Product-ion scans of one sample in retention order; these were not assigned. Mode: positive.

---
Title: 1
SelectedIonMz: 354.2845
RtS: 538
mass_to_charge: [59.0515, 59.0634, 87.0458, 89.0583, 103.0766, 148.8897, 163.1313, 175.1327, 221.1104, 232.9892, 233.9902, 234.9141, 294.0012, 294.0207, 312.0162, 319.2570, 337.2541, 354.2879]
h: [13, 6, 11, 4, 52, 4, 12, 27, 5, 7, 9, 5, 6, 6, 8, 5, 18, 100]

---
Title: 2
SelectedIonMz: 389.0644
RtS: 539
mass_to_charge: [116.9686, 134.9776, 195.0365, 371.0549, 389.0653]
h: [30, 5, 100, 22, 7]

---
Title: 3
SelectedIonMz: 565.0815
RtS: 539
mass_to_charge: [116.9680, 195.0355, 268.9475, 310.9974, 329.0070, 353.0430, 371.0545, 565.0860]
h: [3, 25, 3, 5, 12, 3, 100, 8]

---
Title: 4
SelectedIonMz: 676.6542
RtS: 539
mass_to_charge: [264.2713, 278.2857, 282.2846, 290.2831, 292.3002, 616.1666, 640.6303, 658.6465, 658.6942]
h: [17, 3, 4, 9, 17, 3, 13, 100, 3]

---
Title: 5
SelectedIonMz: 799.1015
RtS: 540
mass_to_charge: [217.0177, 393.0349, 411.0460, 587.0596, 605.0729, 799.1044]
h: [60, 3, 100, 6, 38, 16]

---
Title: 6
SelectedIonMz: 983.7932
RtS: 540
mass_to_charge: [289.2896, 307.2980, 427.3595, 429.3718, 445.3638, 503.4238, 789.6221, 923.5684, 983.7953]
h: [4, 4, 4, 26, 100, 16, 4, 2, 83]

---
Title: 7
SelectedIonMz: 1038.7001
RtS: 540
mass_to_charge: [195.0367, 371.0531, 389.0647, 429.3673, 445.3669, 642.5966, 808.6270, 844.6652, 844.7184, 978.6259, 985.7771, 1021.8297, 1021.8677, 1038.6890]
h: [51, 59, 100, 6, 4, 2, 3, 10, 7, 3, 5, 11, 2, 11]

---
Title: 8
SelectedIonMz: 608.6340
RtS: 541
mass_to_charge: [268.3003, 286.3120, 340.3573, 414.2686, 590.6240, 591.5973, 606.6997, 608.6306]
h: [23, 4, 8, 1, 27, 1, 1, 100]

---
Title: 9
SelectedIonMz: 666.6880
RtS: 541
mass_to_charge: [59.0629, 147.1192, 268.3054, 278.2837, 279.2911, 280.2931, 298.3054, 311.2953, 316.3262, 369.3512, 562.8552, 608.6192, 608.6456, 630.6391, 631.5278, 648.5935, 648.6515, 666.6798]
h: [11, 1, 2, 1, 3, 1, 2, 1, 1, 25, 1, 1, 1, 2, 2, 1, 19, 100]

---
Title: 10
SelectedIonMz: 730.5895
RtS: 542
mass_to_charge: [184.0728, 195.0399, 302.2994, 361.2350, 362.2438, 367.3433, 369.3556, 370.3703, 525.4046, 665.4153, 670.4140, 670.4462, 672.6106, 672.6331, 695.4745, 695.5827, 713.6166, 730.5833]
h: [4, 1, 1, 4, 2, 2, 2, 1, 1, 2, 1, 1, 7, 12, 2, 1, 1, 100]

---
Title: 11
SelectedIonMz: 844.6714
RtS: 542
mass_to_charge: [116.9690, 184.0731, 195.0361, 632.6201, 784.6060, 786.5986, 844.6741]
h: [4, 9, 61, 2, 1, 23, 100]

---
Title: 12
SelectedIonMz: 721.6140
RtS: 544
mass_to_charge: [59.0630, 266.2869, 335.2235, 336.2253, 368.3924, 369.3512, 370.3556, 381.3148, 382.3170, 397.2731, 451.2180, 580.5420, 616.6375, 622.6446, 634.6464, 686.5463, 686.5845, 704.5663]
h: [12, 10, 5, 4, 4, 37, 51, 13, 15, 17, 11, 9, 18, 11, 100, 5, 5, 7]

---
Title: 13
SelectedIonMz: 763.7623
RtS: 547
mass_to_charge: [184.0744, 264.2704, 278.2838, 296.2916, 628.6367, 646.6451, 664.6624, 763.7627]
h: [5, 4, 16, 3, 8, 100, 31, 20]

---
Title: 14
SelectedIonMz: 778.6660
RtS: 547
mass_to_charge: [100.1143, 193.0172, 209.0103, 221.0470, 237.0415, 461.2918, 473.3296, 479.3034, 584.4822, 619.5068, 637.5588, 679.6834, 720.4911, 731.5827, 743.6176, 760.6465, 761.6359, 778.6569]
h: [4, 2, 2, 8, 2, 2, 14, 2, 2, 6, 2, 1, 2, 3, 41, 2, 8, 100]

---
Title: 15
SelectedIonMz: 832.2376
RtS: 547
mass_to_charge: [184.0763, 221.0829, 267.0029, 281.0516, 341.0175, 355.0708, 415.0320, 429.0905, 489.0451, 503.1120, 577.1248, 638.1523, 649.5273, 725.3176, 772.6033, 772.6237, 773.5180, 832.2344]
h: [5, 3, 2, 7, 3, 18, 2, 3, 2, 2, 2, 2, 4, 1, 2, 2, 2, 100]

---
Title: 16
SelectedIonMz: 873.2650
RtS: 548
mass_to_charge: [59.0637, 116.9659, 116.9745, 184.0741, 184.0968, 195.0349, 339.2753, 574.4686, 576.5163, 751.6343, 814.6442, 814.6904, 815.4506, 815.6263, 815.6431, 815.6929, 855.7296, 873.2621]
h: [6, 1, 1, 15, 1, 27, 1, 3, 2, 2, 6, 1, 3, 1, 2, 14, 10, 100]

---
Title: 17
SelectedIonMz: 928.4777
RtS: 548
mass_to_charge: [59.0617, 629.4825, 655.4705, 734.5867, 745.6459, 843.3920, 843.4365, 868.6192, 869.6085, 869.6383, 870.4103, 870.4546, 870.7126, 893.6583, 893.7097, 901.4688, 911.7927, 928.4772]
h: [2, 2, 1, 2, 2, 2, 3, 2, 2, 5, 5, 3, 1, 1, 2, 14, 3, 100]

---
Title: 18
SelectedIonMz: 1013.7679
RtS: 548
mass_to_charge: [184.0740, 310.3022, 427.3723, 429.3707, 430.3782, 431.3934, 445.3634, 446.3603, 488.4193, 488.4513, 589.5834, 819.6527, 819.6992, 928.6901, 928.7052, 931.7277, 955.7021, 996.8407]
h: [8, 6, 6, 100, 61, 11, 53, 14, 13, 8, 4, 13, 5, 5, 9, 6, 7, 7]

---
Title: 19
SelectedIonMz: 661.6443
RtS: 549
mass_to_charge: [346.3365, 360.3507, 626.6101, 661.6420]
h: [7, 9, 100, 14]

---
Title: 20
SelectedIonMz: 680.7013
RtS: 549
mass_to_charge: [59.0629, 367.3334, 369.3504, 383.3286, 427.0140, 439.2010, 495.2658, 551.3311, 607.3903, 620.5097, 621.0342, 645.5586, 662.6646, 663.4503, 680.7006]
h: [7, 8, 58, 2, 3, 7, 26, 27, 39, 2, 3, 20, 7, 100, 63]

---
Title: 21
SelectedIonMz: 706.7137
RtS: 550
mass_to_charge: [59.0625, 161.1324, 184.0737, 303.2302, 339.2910, 367.3404, 369.3536, 383.3336, 385.3487, 407.3510, 591.5748, 629.5303, 671.5836, 671.6331, 689.5574, 689.5955, 689.6418, 689.7115]
h: [12, 6, 16, 6, 9, 13, 100, 5, 34, 5, 9, 9, 39, 6, 10, 12, 5, 12]

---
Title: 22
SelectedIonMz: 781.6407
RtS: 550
mass_to_charge: [59.0628, 146.9810, 184.0709, 476.3297, 576.5069, 597.4828, 598.4846, 598.5075, 721.4599, 721.5221, 722.4724, 722.5318, 723.4725, 743.4576, 746.6128, 746.6379, 764.6442, 781.6464]
h: [4, 2, 4, 3, 2, 5, 9, 3, 3, 3, 19, 2, 3, 2, 6, 2, 4, 100]

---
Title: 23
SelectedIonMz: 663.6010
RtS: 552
mass_to_charge: [59.0632, 295.2300, 369.3533, 370.3547, 381.3255, 383.1308, 383.3276, 439.2016, 439.2336, 495.2666, 551.3341, 564.5280, 607.3905, 628.6156, 645.5745, 646.6125, 646.6597, 663.5940]
h: [19, 4, 29, 6, 6, 4, 7, 17, 4, 63, 61, 5, 78, 8, 6, 4, 3, 100]

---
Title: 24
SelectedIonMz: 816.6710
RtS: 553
mass_to_charge: [184.0733, 185.0768, 195.0358, 675.6669, 756.5989, 757.5114, 758.5677, 781.7318, 798.5535, 798.7189, 799.7379, 814.0824]
h: [100, 9, 12, 16, 5, 3, 69, 6, 3, 8, 3, 3]

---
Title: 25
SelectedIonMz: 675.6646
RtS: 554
mass_to_charge: [360.3521, 640.6266, 658.6358, 675.6633]
h: [51, 100, 3, 15]

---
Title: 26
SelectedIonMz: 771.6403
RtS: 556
mass_to_charge: [59.0621, 114.0934, 184.0762, 352.2155, 360.3691, 431.2880, 491.3061, 577.5820, 611.8786, 612.8704, 640.6259, 680.6219, 689.5706, 706.4720, 711.5546, 753.5710, 753.6180, 754.5999]
h: [15, 20, 31, 51, 8, 63, 8, 8, 17, 9, 76, 17, 19, 9, 100, 36, 8, 10]

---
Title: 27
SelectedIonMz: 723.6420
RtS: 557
mass_to_charge: [59.0634, 133.0973, 287.2721, 369.3532, 370.3351, 370.3570, 371.3555, 372.3583, 382.3292, 608.5493, 608.5753, 663.4592, 664.6398, 665.6267, 706.4841, 706.5220, 706.5650, 723.6358]
h: [11, 1, 1, 4, 1, 6, 2, 1, 1, 1, 1, 2, 2, 1, 2, 2, 2, 100]

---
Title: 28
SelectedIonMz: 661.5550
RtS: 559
mass_to_charge: [147.1185, 233.2408, 243.2089, 247.2326, 257.2302, 264.2666, 265.2719, 280.3027, 287.2760, 292.2989, 293.2122, 293.3031, 310.3130, 311.3144, 361.3756, 369.3502, 631.6480, 643.6396]
h: [6, 5, 4, 5, 4, 8, 4, 4, 7, 27, 28, 16, 4, 6, 5, 100, 4, 77]

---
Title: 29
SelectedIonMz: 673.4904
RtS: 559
mass_to_charge: [358.3402, 369.3502, 371.3574, 636.5722, 638.6129]
h: [13, 3, 3, 3, 100]

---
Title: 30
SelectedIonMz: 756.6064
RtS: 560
mass_to_charge: [100.1130, 184.0739, 337.2430, 355.2532, 397.2909, 416.3074, 636.5297, 696.5820, 756.6040]
h: [2, 1, 23, 3, 1, 1, 1, 35, 100]

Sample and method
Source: Homo sapiens
Material: blood plasma
Method: QTOF positive mode
Clinical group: treatment-resistant depression
Treatment: electroconvulsive therapy
Time: about 3 weeks, before tenth ECT
Project: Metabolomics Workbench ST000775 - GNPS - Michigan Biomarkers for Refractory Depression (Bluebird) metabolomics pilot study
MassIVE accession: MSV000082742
